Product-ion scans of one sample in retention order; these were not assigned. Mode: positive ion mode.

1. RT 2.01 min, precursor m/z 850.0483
167.9410	4
175.9874	4
221.9484	3
228.9153	3
243.9348	3
245.9404	7
319.9250	6
563.9767	6
675.9789	5
807.9267	5
808.0054	100
809.0065	18
810.0106	4
850.0449	33

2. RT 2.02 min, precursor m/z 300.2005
123.1218	10
128.1098	8
143.0943	42
159.0686	10
165.1115	9
187.9765	9
193.1438	33
202.1073	12
203.1145	13
207.1414	9
214.9805	8
216.1198	10
250.1529	31
300.1997	100

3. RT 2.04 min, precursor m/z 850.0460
175.9887	8
183.9517	3
245.9382	5
246.9190	7
247.9342	7
276.9697	3
319.9339	4
411.9422	5
543.9573	3
675.9839	5
807.9235	4
808.0010	100
809.0081	17
850.0447	18

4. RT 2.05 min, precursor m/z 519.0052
118.9218	18
190.9249	23
227.0229	19
248.9188	19
300.9257	19
351.3029	25
381.9301	20
437.3635	20
473.3778	21
485.5288	20
498.4954	65
499.0040	63
507.5010	100
516.4988	18

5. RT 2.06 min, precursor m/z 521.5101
175.9887	8
225.9911	8
233.0383	8
342.9105	9
442.4747	10
468.9265	10
497.9868	8
498.4203	8
498.5069	29
507.4998	100
507.9977	15
510.0102	8
510.7159	9
516.5115	16

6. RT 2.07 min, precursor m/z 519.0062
247.9618	16
266.8152	14
273.0918	18
318.9619	13
319.9417	13
380.1024	19
433.4413	13
451.5011	15
453.9611	18
484.9916	13
498.4984	47
507.4945	100
508.0145	20
516.9927	18

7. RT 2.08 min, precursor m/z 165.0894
84.9599	28
107.0726	10
115.9434	8
121.1032	9
124.0895	9
125.9838	7
131.0725	8
141.0494	10
143.0017	10
156.9593	14
165.0911	100

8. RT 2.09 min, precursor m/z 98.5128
77.9998	23
82.9965	28
87.0041	91
88.0017	7
88.0257	28
96.0084	100

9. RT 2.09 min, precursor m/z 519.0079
238.9578	16
240.0948	21
279.9826	19
300.0606	16
319.2255	17
390.0365	16
402.8653	16
438.9397	19
465.9227	16
498.4966	100
507.5002	100
508.0066	19
508.4908	30
510.0058	19

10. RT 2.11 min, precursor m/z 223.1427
77.0069	10
97.9683	10
109.0990	6
131.0358	11
141.1251	10
142.0184	10
142.9842	7
156.9974	6
159.0306	9
180.9561	8
197.0140	9
216.9711	7
221.0168	11
223.1425	100

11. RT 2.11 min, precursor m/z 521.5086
137.0154	14
217.0044	13
229.0341	15
247.0684	12
281.0890	16
305.0595	13
314.9938	11
325.8596	12
428.4716	14
451.4919	32
498.5005	79
500.8282	13
507.5022	100
519.0035	16

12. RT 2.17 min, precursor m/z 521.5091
183.9532	14
273.1209	14
324.9849	13
329.9822	21
346.9150	17
358.8722	19
375.0461	14
442.4853	23
442.9024	14
478.0278	13
498.4928	82
499.0030	22
507.5047	100
507.9973	28

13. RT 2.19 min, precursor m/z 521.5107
177.9790	9
212.9441	9
223.8963	10
357.0986	11
427.0933	10
461.5467	11
480.4820	20
498.4920	81
498.9808	11
507.4983	100
507.9968	11
508.5105	12
515.9769	15
517.0189	12

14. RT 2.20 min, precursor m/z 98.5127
87.0045	100
88.0246	20
96.0100	56
97.0095	13

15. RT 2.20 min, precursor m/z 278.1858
79.0592	18
81.0733	16
140.1382	26
171.1288	53
176.0929	16
176.1885	16
201.0146	15
202.1125	27
203.1125	21
216.1232	27
217.1258	18
256.1700	16
264.9346	17
278.1856	100

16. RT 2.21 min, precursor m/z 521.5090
143.0738	9
175.9849	9
238.9722	12
247.9302	12
342.0501	9
342.9186	9
442.6978	12
498.4954	39
498.9852	10
503.9880	11
507.4995	100
507.9980	12
508.9958	9
509.4418	11

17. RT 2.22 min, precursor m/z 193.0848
82.0716	18
89.0586	18
99.0018	22
101.0047	14
108.9897	26
135.0438	17
138.1416	17
147.0585	21
149.0497	16
149.9623	19
153.0923	16
165.0526	27
170.0368	17
193.0867	100

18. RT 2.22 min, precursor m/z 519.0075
95.0105	30
135.9798	16
151.9726	16
166.0272	22
175.9914	16
231.0180	15
297.0321	17
319.9342	15
330.9683	16
403.1177	15
498.4889	52
498.9949	15
507.5026	100
516.4965	17

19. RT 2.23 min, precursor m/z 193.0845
80.9912	8
93.0695	9
126.9929	10
134.9413	9
135.0466	23
139.1136	7
148.0512	8
151.1004	8
151.9544	9
165.0585	8
169.9762	8
171.9489	10
174.0492	7
193.0879	100

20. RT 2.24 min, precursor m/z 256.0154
89.0585	17
125.0606	21
149.1060	19
163.0060	16
179.1130	15
193.1378	18
198.7906	17
199.0054	16
199.0767	24
210.9832	18
211.9929	21
234.0047	20
254.1813	21
256.0192	100

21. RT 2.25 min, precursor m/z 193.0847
107.0475	7
119.9798	9
126.9976	7
150.0155	8
151.1277	7
153.0007	7
166.0439	9
168.9759	7
169.0351	7
170.9646	17
175.0627	8
177.1307	8
188.9682	7
193.0831	100

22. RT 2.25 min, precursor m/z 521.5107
166.9500	19
170.0133	17
181.0858	21
240.9270	20
279.8199	19
342.9206	19
451.4900	40
471.8335	25
498.4891	100
507.5002	69
507.6840	22
507.9951	35
509.4919	18
517.0149	21

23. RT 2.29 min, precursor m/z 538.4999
216.9767	13
229.9229	21
332.0504	18
339.9822	23
389.2090	15
395.4749	25
406.7663	15
453.9346	15
498.4963	65
507.4964	100
508.5061	15
510.0005	27
519.6636	21
528.4926	22

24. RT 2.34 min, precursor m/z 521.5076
183.1021	8
208.0345	7
347.3803	7
359.2454	7
397.0324	7
419.0926	7
466.9094	7
489.4881	7
498.4923	52
498.9955	26
507.4950	100
507.6957	7
507.9993	49
510.1895	7

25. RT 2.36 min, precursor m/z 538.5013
174.8732	17
210.1144	17
337.9258	14
358.0139	18
404.9335	14
417.1774	17
470.9103	17
480.9906	14
498.4868	70
498.9941	14
502.9320	19
507.5076	100
508.0170	26
516.5007	24

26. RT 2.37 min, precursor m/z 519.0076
235.1476	13
248.9468	16
323.1811	12
377.8900	21
401.9148	13
453.9515	14
480.0967	13
489.5040	16
498.4940	100
498.6505	17
498.9922	13
502.4633	13
507.5044	70
516.4948	24

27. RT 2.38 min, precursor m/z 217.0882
96.0570	50
133.9919	44
141.0221	39
143.0149	100
143.9927	39
145.0664	77
149.0103	42
151.0201	39
171.0499	42
173.0715	43
174.9752	39
188.1222	40
194.9929	50
199.1422	42

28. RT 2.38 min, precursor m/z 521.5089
230.8270	12
236.9763	10
250.9443	12
279.1597	10
307.0819	11
335.9115	10
354.1363	14
398.9713	10
433.9422	13
498.4939	44
499.5013	17
507.4971	100
508.0096	24
508.5088	12

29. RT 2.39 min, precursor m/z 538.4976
101.9885	12
238.9586	13
247.9308	13
308.9902	15
470.2553	12
480.4804	14
488.9908	14
498.4976	66
498.5800	13
507.4988	100
508.0004	13
510.0062	13
519.0050	15
526.9930	13

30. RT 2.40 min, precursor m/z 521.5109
217.1279	11
227.0247	10
227.9271	14
259.9195	12
261.1936	10
264.9442	12
299.0545	11
321.9277	11
345.9503	14
395.4719	15
429.9252	11
498.4918	100
507.4979	98
508.0034	29

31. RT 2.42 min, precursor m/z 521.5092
209.0070	14
229.9213	18
241.9719	11
252.9051	13
299.0701	13
350.8138	13
489.4947	22
498.4951	42
498.9970	17
500.0978	11
507.4993	100
508.0049	33
509.4860	14
516.5120	14

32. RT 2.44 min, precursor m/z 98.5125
74.9774	28
78.0004	48
78.9992	34
82.9954	98
86.0071	31
87.0041	100
88.0224	48
96.0101	68
96.0372	24

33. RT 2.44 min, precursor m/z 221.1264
84.9576	11
119.0517	9
121.9891	10
123.0229	9
130.9992	11
137.0470	9
179.1183	11
194.0632	11
203.0506	9
204.8888	10
209.0102	9
211.0984	11
211.9746	9
221.1284	100

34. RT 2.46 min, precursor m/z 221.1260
101.0959	10
111.9732	12
123.0473	14
133.0011	13
152.9302	10
175.0042	9
177.1393	12
180.9514	8
194.1176	17
195.1188	15
198.9616	8
204.0345	11
204.9319	9
221.1273	100

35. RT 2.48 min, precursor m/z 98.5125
87.0045	100
88.0230	20
90.9519	12
96.0110	83
97.0084	17

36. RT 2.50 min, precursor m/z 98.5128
87.0034	100
87.0258	22
88.0235	28
90.9468	16
96.0082	88

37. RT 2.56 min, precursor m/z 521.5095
241.1377	13
296.9756	14
446.8873	13
451.4886	18
480.4849	18
498.5005	77
498.9955	19
500.4820	17
507.4957	100
508.5027	17
510.9069	15
511.0115	13
512.9206	15
517.0143	13

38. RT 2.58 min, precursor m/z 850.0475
155.9856	4
185.9472	4
227.9256	4
245.9313	5
248.9118	4
299.9298	9
319.9373	6
433.9584	3
675.9691	5
695.9880	3
807.9985	100
809.0023	27
850.0454	29

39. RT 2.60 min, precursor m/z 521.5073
167.9355	11
244.8821	11
273.0015	11
297.0694	11
322.9355	12
406.4235	12
498.4915	75
498.9976	17
500.0127	10
505.2415	11
507.4948	100
508.0051	12
508.9851	12
509.4877	10

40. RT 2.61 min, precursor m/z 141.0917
81.0697	8
85.0286	50
97.0270	9
99.0790	8
141.0918	100

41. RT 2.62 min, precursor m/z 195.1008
101.0034	12
112.0293	18
125.9613	12
133.1009	12
134.9411	14
135.0420	62
135.0774	13
152.9660	12
170.1091	19
170.9439	14
170.9773	17
173.0021	13
181.0961	13
195.0986	100

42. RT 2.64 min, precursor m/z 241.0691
81.0681	7
105.0684	6
123.1155	6
141.9590	6
159.0670	8
159.9708	6
170.1704	5
179.0022	5
181.0141	6
181.0475	23
185.0490	6
215.0229	10
222.0888	9
241.0691	100

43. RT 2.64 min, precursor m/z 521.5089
84.0807	9
152.8744	10
209.9346	10
220.8494	10
238.9656	9
285.9940	10
345.4267	9
451.4916	13
452.9906	9
498.4821	22
499.9957	12
505.2092	12
507.5021	100
517.0358	10

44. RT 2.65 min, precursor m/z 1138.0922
120.9887	8
157.0248	6
201.0469	7
213.1113	7
217.0881	100
479.5689	9
528.7778	6
607.7979	10
726.8917	6
790.8081	6
824.8699	7
837.2442	9
922.0222	7
943.9877	56

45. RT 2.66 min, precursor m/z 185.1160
81.0715	5
84.9597	12
97.9692	6
117.9601	5
141.9606	5
143.9594	5
150.0996	6
157.0198	5
161.0117	5
161.9687	7
163.1142	18
167.1071	9
181.1257	7
185.1152	100

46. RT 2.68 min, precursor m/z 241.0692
128.9876	8
155.0028	6
163.0765	9
176.9937	10
177.1740	6
178.0059	9
178.9729	7
179.0037	8
181.0490	20
182.0458	6
183.0152	6
186.9826	7
211.0285	9
241.0686	100

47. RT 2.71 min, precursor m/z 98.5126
77.9990	10
82.9978	32
87.0054	100
93.9623	12
94.0263	32
96.0091	81
96.0353	24

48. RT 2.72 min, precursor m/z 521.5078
227.9250	11
234.0983	15
284.1103	11
308.8511	11
360.9084	12
402.0047	12
421.9506	15
433.9323	19
451.4840	24
498.4956	95
498.9998	33
507.5042	100
507.9976	29
516.4884	14

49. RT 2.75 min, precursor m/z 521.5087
222.1536	14
247.9360	20
357.1410	16
370.0122	13
374.9020	15
376.2678	15
397.8619	13
468.5077	23
484.5383	13
498.4883	72
498.9963	16
507.5038	100
508.5023	17
516.5014	20

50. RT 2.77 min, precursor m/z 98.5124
78.9954	27
87.0070	100
88.0265	72
95.0132	27
96.0100	94
97.0109	77

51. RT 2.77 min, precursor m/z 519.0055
257.0193	10
311.0581	11
321.9257	19
351.9373	12
353.0735	10
419.0807	14
442.4812	12
473.9853	12
498.4915	74
498.9921	27
507.4977	100
507.9976	29
516.4965	32
517.0622	10

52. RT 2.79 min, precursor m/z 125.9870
81.0686	13
84.0782	16
84.9593	100
85.9645	10
109.0294	12
109.0509	4

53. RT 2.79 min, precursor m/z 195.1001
87.0444	16
113.9370	12
130.9641	9
135.0450	9
150.9631	14
152.9980	12
153.9464	11
155.0294	9
156.0670	17
162.0609	10
171.0216	13
177.0599	15
190.9741	13
195.0997	100

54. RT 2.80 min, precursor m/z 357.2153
99.0467	7
123.1143	13
143.0992	9
159.0682	8
202.1081	8
210.9695	5
216.1239	29
225.1688	7
232.9261	5
250.1555	69
271.0916	6
287.0979	5
317.8087	5
357.2148	100

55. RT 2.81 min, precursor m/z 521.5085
112.0760	17
160.9896	18
229.9148	20
265.1752	20
312.9697	22
323.1010	18
350.8892	18
388.6849	18
418.9706	25
451.4939	20
480.4862	19
498.4946	65
507.4959	100
508.0014	49

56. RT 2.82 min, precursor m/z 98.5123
77.9995	62
79.0190	21
87.0051	100
88.0234	19
95.0085	17
95.9333	6
96.0112	86

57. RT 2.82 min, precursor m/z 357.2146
84.0786	12
115.0390	12
123.1187	12
128.9838	9
159.0643	13
193.0998	10
202.1111	33
216.1330	25
250.1220	11
250.1554	100
253.0360	9
324.2321	10
325.2293	15
357.2168	78

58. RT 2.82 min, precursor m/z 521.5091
117.0641	9
242.1123	14
413.9295	10
425.0668	10
432.9202	10
442.0433	12
498.4939	55
499.0159	15
503.2424	10
507.4993	100
508.4917	13
509.9039	9
509.9965	10
512.0176	9

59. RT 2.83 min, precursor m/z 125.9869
81.0371	13
84.0179	14
84.9587	100
90.8977	12
107.9410	11
109.0208	10
109.0660	12
113.9633	15
115.9367	8
120.9888	12

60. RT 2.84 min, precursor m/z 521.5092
95.0136	10
229.9128	10
248.9149	12
439.9020	13
451.9744	11
464.9825	10
498.4943	81
498.9976	18
503.5420	11
507.4961	100
509.4448	12
510.2692	12
510.8116	11
519.0085	18

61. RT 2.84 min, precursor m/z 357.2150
128.1136	22
143.0956	41
145.0502	42
156.1003	20
184.0940	16
202.1113	31
216.1263	24
221.9563	16
250.1528	77
251.1544	17
289.0335	28
294.9971	17
298.9329	20
357.2145	100

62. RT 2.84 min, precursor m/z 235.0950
83.0483	11
101.0614	11
111.0797	7
125.0951	13
135.0802	13
176.8642	17
189.1071	10
192.9591	10
193.0005	9
193.9611	8
211.1281	11
212.1193	9
229.9814	9
235.0956	100

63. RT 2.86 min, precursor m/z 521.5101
131.0017	9
327.0679	10
363.1790	8
385.0263	10
395.4882	14
442.4839	12
457.0512	8
489.4919	8
498.4917	49
499.0016	12
507.4935	100
508.0037	10
509.4939	11
516.4992	15

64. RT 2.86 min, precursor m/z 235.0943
99.0715	12
99.9873	16
105.0330	13
132.8866	14
145.0134	13
150.0495	19
157.9720	15
175.9635	13
177.0589	12
181.9018	15
185.9188	12
207.2055	14
231.1086	13
235.0962	100

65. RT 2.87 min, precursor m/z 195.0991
125.0189	17
131.9780	25
135.0440	90
137.0932	22
149.0932	26
152.0986	20
159.0078	16
160.9918	17
170.9660	40
172.0105	20
177.0545	23
180.0941	27
186.1254	35
195.0976	100

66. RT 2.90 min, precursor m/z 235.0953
113.9611	12
131.0045	13
136.9307	14
146.9737	21
177.0119	11
177.1263	18
186.9751	17
188.9566	11
193.0913	7
207.0540	13
212.9789	9
229.9925	5
235.0961	100

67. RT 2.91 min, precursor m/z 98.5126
87.0045	100
88.0082	21
96.0107	39

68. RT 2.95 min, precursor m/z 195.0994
111.1139	8
123.9705	13
154.0983	8
154.1224	33
154.9404	9
159.0891	15
166.1160	8
167.0492	11
171.0110	12
174.9738	9
179.1062	8
182.1135	8
184.9522	9
195.1000	100

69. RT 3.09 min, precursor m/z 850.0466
175.9891	8
192.0030	4
228.9130	4
248.9148	8
317.9348	5
336.9724	4
355.0368	4
451.9480	5
635.9738	4
675.9862	9
807.9963	100
808.9995	19
810.0547	4
850.0536	21

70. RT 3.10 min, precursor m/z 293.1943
153.0573	11
156.1405	28
193.1230	15
194.0853	29
211.1291	60
212.0974	70
220.1336	58
230.1065	58
248.1192	51
257.1172	16
279.6889	100
280.1920	44
281.1987	10
293.1913	29

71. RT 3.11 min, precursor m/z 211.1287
121.0269	22
125.9890	38
126.9986	22
144.9603	32
145.0091	36
149.0548	33
156.1388	47
171.0231	43
171.0696	36
175.0340	22
185.0455	23
192.0992	23
194.9906	26
211.1302	100

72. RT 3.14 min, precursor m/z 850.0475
173.9927	4
227.9275	4
245.9354	7
248.9184	7
319.9340	5
431.9439	5
455.7650	4
675.9651	5
695.9786	5
807.8891	7
808.0020	100
809.0063	26
810.0389	7
850.0499	30

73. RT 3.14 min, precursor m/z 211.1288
85.0247	9
98.9770	13
105.0307	21
127.0012	17
149.0620	100
150.0633	9
151.0428	9
152.9874	11
158.0441	12
167.9578	10
169.0421	13
187.0337	14
193.1278	16
211.1314	28

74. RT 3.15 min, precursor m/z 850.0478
167.9406	4
248.9181	6
299.9271	4
563.9539	4
655.9747	3
675.9843	5
807.9981	100
808.9979	15
850.0530	20

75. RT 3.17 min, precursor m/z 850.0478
232.9251	5
318.9189	4
523.9624	3
563.9583	5
635.9509	4
678.0028	3
765.9501	4
808.0012	100
808.9971	12
850.0492	31

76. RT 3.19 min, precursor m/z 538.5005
127.9780	17
281.8630	17
297.9409	17
314.8958	17
320.9697	17
339.9428	19
395.4670	23
413.8758	17
413.9220	23
433.9426	21
498.4915	100
499.0002	24
507.5014	94
535.3201	28

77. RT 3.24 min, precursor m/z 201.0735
113.0653	15
113.9659	19
123.0796	56
124.0837	13
145.0664	100
146.0711	26
156.1412	17
159.9671	14
170.0984	14
183.1488	37
184.9685	13
194.9710	14
197.0125	13
198.0847	18

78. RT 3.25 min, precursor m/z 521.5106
145.0641	13
186.9868	12
229.9209	15
240.0117	14
338.9403	16
354.9056	14
434.8745	16
442.4908	22
487.4601	13
498.4898	88
498.7301	14
507.4980	100
508.0020	26
510.0008	12

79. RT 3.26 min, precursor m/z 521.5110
167.9207	22
223.0662	22
334.9946	18
363.0497	18
372.1122	19
404.6875	19
420.1939	22
425.0190	17
451.4964	29
498.4933	95
498.9933	80
507.4996	100
507.9955	31
508.2058	19

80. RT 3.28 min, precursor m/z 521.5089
97.9976	17
135.0479	17
242.9060	15
243.9352	18
275.0057	19
299.9335	15
300.0610	15
313.9712	14
358.9772	17
442.4879	24
451.4955	33
498.4963	70
499.0047	48
507.4986	100

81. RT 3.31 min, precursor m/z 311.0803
99.0713	15
108.0463	27
113.9651	15
137.0926	16
139.0493	14
155.0365	15
156.0733	15
179.1047	14
245.0656	15
259.1571	17
281.9818	15
285.9443	15
309.1264	35
311.0820	100

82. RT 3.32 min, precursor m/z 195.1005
89.0598	16
131.0172	13
134.9442	13
135.0459	18
144.0913	13
153.9379	12
160.1234	14
167.0205	10
170.9714	10
172.9778	16
172.9905	15
176.9708	10
177.1240	10
195.1005	100

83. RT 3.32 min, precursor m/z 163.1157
74.9999	13
93.0363	11
101.0362	17
114.9524	21
122.0137	7
127.0918	17
128.0482	17
140.9815	19
143.0481	31
144.8940	12
145.1038	34
150.9754	17
163.1153	100

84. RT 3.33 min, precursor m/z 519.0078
179.0495	19
341.2132	13
466.1149	13
477.1735	11
480.5092	10
489.4871	11
498.3918	10
498.4911	81
498.9911	24
505.2437	10
507.4977	100
508.0007	10
508.4953	10
517.0026	10

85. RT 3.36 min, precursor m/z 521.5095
168.9787	12
209.1253	14
355.0228	11
360.2567	18
377.0682	11
378.1339	11
386.6666	11
451.4906	23
467.4308	12
473.6919	11
498.4950	64
499.0027	16
507.4979	100
507.9914	11

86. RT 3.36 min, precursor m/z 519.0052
144.0114	15
167.9347	13
179.0401	14
187.0276	14
291.2363	12
299.9481	12
331.0744	19
344.9953	14
395.4836	22
421.1228	12
451.4901	25
498.4910	41
498.6502	14
507.4982	100

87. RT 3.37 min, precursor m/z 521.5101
133.9700	17
263.8055	22
268.9266	22
299.0649	17
305.2415	23
396.9699	18
444.4887	18
458.9379	23
498.5013	77
498.9997	31
503.1355	19
507.4974	100
508.0062	19
508.4926	29

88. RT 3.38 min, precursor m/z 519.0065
229.9155	13
245.9888	12
253.0604	11
292.0870	14
310.9515	11
347.3726	14
423.8730	10
480.4818	24
491.8795	11
498.4944	31
498.9998	13
507.5028	100
507.9943	31
517.1761	10

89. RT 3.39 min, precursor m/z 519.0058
95.0507	15
229.9177	18
238.9942	13
315.1131	13
333.0864	12
341.2105	16
417.0299	14
432.9789	14
444.4135	13
453.2732	15
456.8587	15
498.4938	100
507.4950	100
516.5018	16

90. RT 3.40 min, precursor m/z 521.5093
95.0093	11
122.0320	13
208.0217	14
235.1269	13
292.1020	11
316.9716	12
393.1618	12
397.4465	13
498.4926	21
498.9939	18
505.2579	14
507.4977	100
508.0034	52
510.0099	13

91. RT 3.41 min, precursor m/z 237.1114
83.0092	26
83.0843	8
125.1320	7
166.0913	9
171.0155	8
172.9567	7
177.0903	14
178.0999	12
194.1131	7
197.9998	19
199.1390	8
218.0969	8
225.1143	8
237.1111	100

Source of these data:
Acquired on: maXis 4G
Study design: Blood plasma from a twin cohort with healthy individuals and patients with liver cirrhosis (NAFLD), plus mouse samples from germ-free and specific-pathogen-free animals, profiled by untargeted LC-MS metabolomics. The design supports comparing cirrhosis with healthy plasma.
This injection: run type: blank
Dataset: Nobel twin study blood plasma
Repository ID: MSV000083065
